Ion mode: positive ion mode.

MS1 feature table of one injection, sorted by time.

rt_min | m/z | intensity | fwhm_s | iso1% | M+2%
4.14 | 585.687 | 9.5e4 | 2 | - | -
4.14 | 855.023 | 9.2e4 | 5 | - | -
4.14 | 872.514 | 9.0e4 | 2 | 84 | -
4.14 | 701.831 | 8.8e4 | 2 | - | -
4.14 | 868.512 | 8.4e4 | 4 | 75 | -
4.14 | 696.432 | 8.3e4 | 2 | - | -
4.14 | 584.191 | 8.0e4 | 3 | - | -
4.14 | 693.799 | 7.7e4 | 2 | - | -
4.14 | 588.689 | 7.7e4 | 2 | - | -
4.14 | 686.219 | 7.1e4 | 2 | - | -
4.14 | 588.859 | 6.8e4 | 2 | - | -
4.14 | 576.522 | 6.5e4 | 1 | - | -
4.14 | 702.406 | 6.5e4 | 2 | - | -
4.14 | 699.204 | 5.9e4 | 1 | - | -
4.14 | 867.510 | 5.3e4 | 1 | - | -
4.14 | 535.661 | 5.1e4 | 4 | - | -
4.14 | 707.007 | 4.9e4 | 2 | - | -
4.14 | 586.688 | 1.2e5 | 2 | 79 | -
4.14 | 943.568 | 1.1e5 | 10 | - | -
4.14 | 709.631 | 1.0e5 | 2 | - | -
4.14 | 560.843 | 9.4e4 | 9 | - | -
4.14 | 593.188 | 9.3e4 | 2 | - | -
4.14 | 718.640 | 9.0e4 | 2 | - | -
4.14 | 709.433 | 8.9e4 | 2 | - | -
4.14 | 877.036 | 8.7e4 | 4 | 83 | -
4.14 | 710.635 | 8.5e4 | 2 | - | -
4.14 | 584.024 | 8.5e4 | 2 | - | -
4.14 | 155.099 | 8.1e4 | 11 | - | -
4.14 | 711.628 | 8.1e4 | 2 | - | -
4.14 | 718.236 | 7.7e4 | 2 | - | -
4.14 | 883.516 | 7.3e4 | 2 | 93 | -
4.14 | 702.606 | 7.1e4 | 2 | - | -
4.14 | 878.017 | 7.0e4 | 1 | 106 | -
4.14 | 441.270 | 6.8e4 | 10 | - | -
4.14 | 890.524 | 6.8e4 | 2 | 69 | -
4.14 | 587.192 | 6.8e4 | 1 | - | -
4.14 | 699.405 | 6.7e4 | 2 | - | -
4.14 | 878.272 | 6.7e4 | 2 | - | -
4.14 | 599.867 | 6.6e4 | 2 | - | -
4.14 | 406.250 | 5.7e4 | 9 | - | -
4.14 | 892.049 | 5.5e4 | 2 | - | -
4.14 | 591.043 | 5.4e4 | 2 | - | -
4.14 | 703.404 | 5.3e4 | 6 | - | -
4.14 | 524.828 | 4.1e4 | 5 | - | -
4.15 | 353.217 | 1.2e5 | 10 | - | -
4.15 | 903.309 | 1.2e5 | 2 | 69 | -
4.15 | 711.412 | 1.1e5 | 3 | - | -
4.15 | 594.203 | 1.0e5 | 2 | - | -
4.15 | 692.921 | 9.9e4 | 10 | 86 | -
4.15 | 589.694 | 8.8e4 | 2 | - | -
4.15 | 894.779 | 8.5e4 | 2 | - | -
4.15 | 715.232 | 8.2e4 | 1 | - | -
4.15 | 718.438 | 7.9e4 | 2 | - | -
4.15 | 597.202 | 7.6e4 | 1 | - | -
4.15 | 717.448 | 7.2e4 | 2 | - | -
4.15 | 890.536 | 7.2e4 | 8 | 65 | -
4.15 | 597.691 | 7.1e4 | 1 | - | -
4.15 | 146.094 | 6.6e4 | 11 | - | -
4.15 | 894.526 | 6.2e4 | 1 | 110 | -
4.15 | 591.187 | 6.0e4 | 2 | 134 | -
4.15 | 720.216 | 5.9e4 | 1 | - | -
4.15 | 594.546 | 5.4e4 | 1 | - | -
4.15 | 485.295 | 5.0e4 | 8 | - | -
4.15 | 714.042 | 4.9e4 | 1 | - | -
4.15 | 529.321 | 4.2e4 | 3 | - | -
4.15 | 904.294 | 1.1e5 | 2 | 118 | -
4.15 | 604.868 | 1.0e5 | 7 | - | -
4.15 | 727.246 | 1.0e5 | 1 | - | -
4.15 | 723.839 | 9.1e4 | 2 | - | -
4.15 | 714.933 | 8.7e4 | 10 | 73 | -
4.15 | 397.243 | 8.3e4 | 10 | - | -
4.15 | 727.038 | 8.3e4 | 2 | - | -
4.15 | 905.783 | 7.8e4 | 2 | - | -
4.15 | 600.697 | 7.3e4 | 2 | - | -
4.15 | 724.040 | 6.9e4 | 2 | - | -
4.15 | 279.842 | 6.8e4 | 11 | - | -
4.15 | 732.845 | 6.5e4 | 1 | - | -
4.15 | 725.420 | 6.2e4 | 4 | - | -
4.15 | 600.528 | 5.8e4 | 1 | - | -
4.15 | 596.693 | 5.8e4 | 1 | - | -
4.15 | 912.539 | 5.7e4 | 3 | 74 | -
4.15 | 265.666 | 5.7e4 | 5 | - | -
4.15 | 607.205 | 5.7e4 | 2 | 120 | -
4.15 | 602.554 | 5.4e4 | 1 | - | -
4.15 | 914.063 | 5.4e4 | 2 | - | -
4.15 | 494.802 | 5.3e4 | 8 | - | -
4.15 | 900.031 | 5.1e4 | 2 | - | -
4.15 | 610.873 | 4.4e4 | 2 | - | -
4.16 | 914.568 | 1.1e5 | 2 | - | -
4.16 | 614.376 | 1.0e5 | 6 | 89 | -
4.16 | 601.699 | 9.7e4 | 2 | - | -
4.16 | 736.049 | 9.5e4 | 3 | - | -
4.16 | 736.249 | 9.5e4 | 2 | - | -
4.16 | 915.300 | 9.3e4 | 2 | 133 | -
4.16 | 606.039 | 8.8e4 | 2 | - | -
4.16 | 606.201 | 8.4e4 | 2 | - | -
4.16 | 610.702 | 8.3e4 | 2 | - | -
4.16 | 604.208 | 8.0e4 | 2 | - | -
4.16 | 732.641 | 7.9e4 | 2 | - | -
4.16 | 735.848 | 7.7e4 | 2 | - | -
4.16 | 613.708 | 7.4e4 | 2 | - | -
4.16 | 916.790 | 7.2e4 | 2 | - | -
4.16 | 610.055 | 7.1e4 | 1 | - | -
4.16 | 331.204 | 7.0e4 | 5 | - | -
4.16 | 607.042 | 7.0e4 | 2 | - | -
4.16 | 729.224 | 6.8e4 | 1 | - | -
4.16 | 733.421 | 6.7e4 | 3 | - | -
4.16 | 598.864 | 6.6e4 | 2 | - | -
4.16 | 726.101 | 4.9e4 | 3 | - | -
4.16 | 917.039 | 4.6e4 | 2 | - | -
4.16 | 742.630 | 4.2e4 | 1 | - | -
4.16 | 740.775 | 3.8e4 | 3 | - | -
4.16 | 925.571 | 1.1e5 | 2 | - | -
4.16 | 937.316 | 1.0e5 | 2 | 104 | -
4.16 | 601.539 | 9.9e4 | 2 | - | -
4.16 | 926.305 | 9.6e4 | 1 | 122 | -
4.16 | 614.710 | 9.3e4 | 4 | - | -
4.16 | 616.212 | 8.9e4 | 2 | - | -
4.16 | 740.461 | 8.4e4 | 2 | - | -
4.16 | 621.704 | 8.4e4 | 3 | - | -
4.16 | 615.374 | 7.9e4 | 5 | - | -
4.16 | 938.061 | 7.6e4 | 2 | 71 | -
4.16 | 613.541 | 7.5e4 | 2 | - | -
4.16 | 743.862 | 7.0e4 | 2 | - | -
4.16 | 624.718 | 6.8e4 | 2 | - | -
4.16 | 927.798 | 6.7e4 | 2 | - | -
4.16 | 618.207 | 6.7e4 | 1 | 75 | -
4.16 | 744.656 | 6.5e4 | 2 | - | -
4.16 | 944.566 | 6.5e4 | 5 | - | -
4.16 | 615.202 | 6.5e4 | 2 | - | -
4.16 | 682.081 | 6.4e4 | 2 | - | -
4.16 | 899.049 | 6.4e4 | 6 | - | -
4.16 | 746.835 | 6.1e4 | 1 | - | -
4.16 | 696.754 | 6.0e4 | 6 | - | -
4.16 | 620.880 | 6.0e4 | 2 | - | -
4.16 | 750.256 | 5.7e4 | 2 | - | -
4.16 | 688.089 | 5.6e4 | 12 | 88 | -
4.16 | 869.027 | 5.4e4 | 2 | - | -
4.16 | 921.065 | 5.1e4 | 3 | - | -
4.16 | 934.553 | 4.6e4 | 3 | - | -
4.16 | 943.074 | 4.4e4 | 3 | - | -
4.16 | 922.556 | 4.2e4 | 2 | - | -
4.16 | 527.322 | 4.1e4 | 4 | - | -
4.17 | 936.327 | 1.1e5 | 2 | 64 | -
4.17 | 948.826 | 1.0e5 | 2 | - | -
4.17 | 948.570 | 1.0e5 | 2 | - | -
4.17 | 629.055 | 1.0e5 | 6 | - | -
4.17 | 623.377 | 1.0e5 | 6 | 151 | -
4.17 | 947.585 | 9.8e4 | 2 | - | -
4.17 | 947.336 | 9.4e4 | 2 | 68 | -
4.17 | 628.213 | 9.3e4 | 2 | - | -
4.17 | 753.660 | 8.8e4 | 2 | - | -
4.17 | 616.377 | 8.2e4 | 2 | - | -
4.17 | 612.882 | 8.1e4 | 7 | 104 | -
4.17 | 753.860 | 7.8e4 | 2 | - | -
4.17 | 637.385 | 7.2e4 | 6 | - | -
4.17 | 625.210 | 7.1e4 | 2 | 61 | -
4.17 | 754.656 | 7.0e4 | 2 | - | -
4.17 | 762.263 | 6.9e4 | 2 | - | -
4.17 | 626.211 | 6.7e4 | 2 | - | -
4.17 | 620.063 | 6.7e4 | 3 | - | -
4.17 | 938.807 | 6.2e4 | 2 | - | -
4.17 | 621.880 | 6.2e4 | 2 | - | -
4.17 | 754.856 | 6.2e4 | 2 | - | -
4.17 | 936.079 | 6.1e4 | 1 | 169 | -
4.17 | 632.888 | 6.1e4 | 2 | - | -
4.17 | 746.432 | 5.7e4 | 1 | - | -
4.17 | 711.764 | 5.6e4 | 3 | - | -
4.17 | 752.674 | 5.4e4 | 2 | - | -
4.17 | 763.440 | 5.1e4 | 2 | 78 | -
4.17 | 747.433 | 4.5e4 | 3 | - | -
4.17 | 631.067 | 9.4e4 | 2 | - | -
4.17 | 959.579 | 8.5e4 | 2 | 69 | -
4.17 | 623.554 | 8.4e4 | 2 | 57 | -
4.17 | 762.669 | 8.2e4 | 2 | - | -
4.17 | 632.713 | 8.0e4 | 2 | - | -
4.17 | 635.556 | 7.9e4 | 2 | - | -
4.17 | 755.437 | 7.8e4 | 3 | - | -
4.17 | 762.466 | 7.3e4 | 2 | - | -
4.17 | 642.893 | 7.3e4 | 2 | - | -
4.17 | 630.713 | 6.5e4 | 2 | 118 | -
4.17 | 634.720 | 6.5e4 | 2 | - | -
4.17 | 629.711 | 6.5e4 | 2 | - | -
4.17 | 631.714 | 6.2e4 | 2 | - | -
4.17 | 636.715 | 5.9e4 | 2 | - | -
4.17 | 642.235 | 5.2e4 | 2 | - | -
4.17 | 759.460 | 4.7e4 | 3 | - | -
4.17 | 741.112 | 4.6e4 | 4 | - | -
4.17 | 717.103 | 4.5e4 | 5 | - | -
4.17 | 731.777 | 4.3e4 | 6 | - | -
4.18 | 638.053 | 9.8e4 | 5 | 132 | -
4.18 | 970.584 | 9.0e4 | 2 | 63 | -
4.18 | 958.343 | 8.9e4 | 2 | - | -
4.18 | 958.598 | 8.8e4 | 2 | - | -
4.18 | 633.716 | 8.3e4 | 2 | - | -
4.18 | 969.357 | 8.1e4 | 2 | 76 | -
4.18 | 771.475 | 7.8e4 | 2 | - | -
4.18 | 959.329 | 7.5e4 | 1 | 120 | -
4.18 | 643.896 | 7.4e4 | 2 | - | -
4.18 | 635.721 | 7.3e4 | 2 | - | -
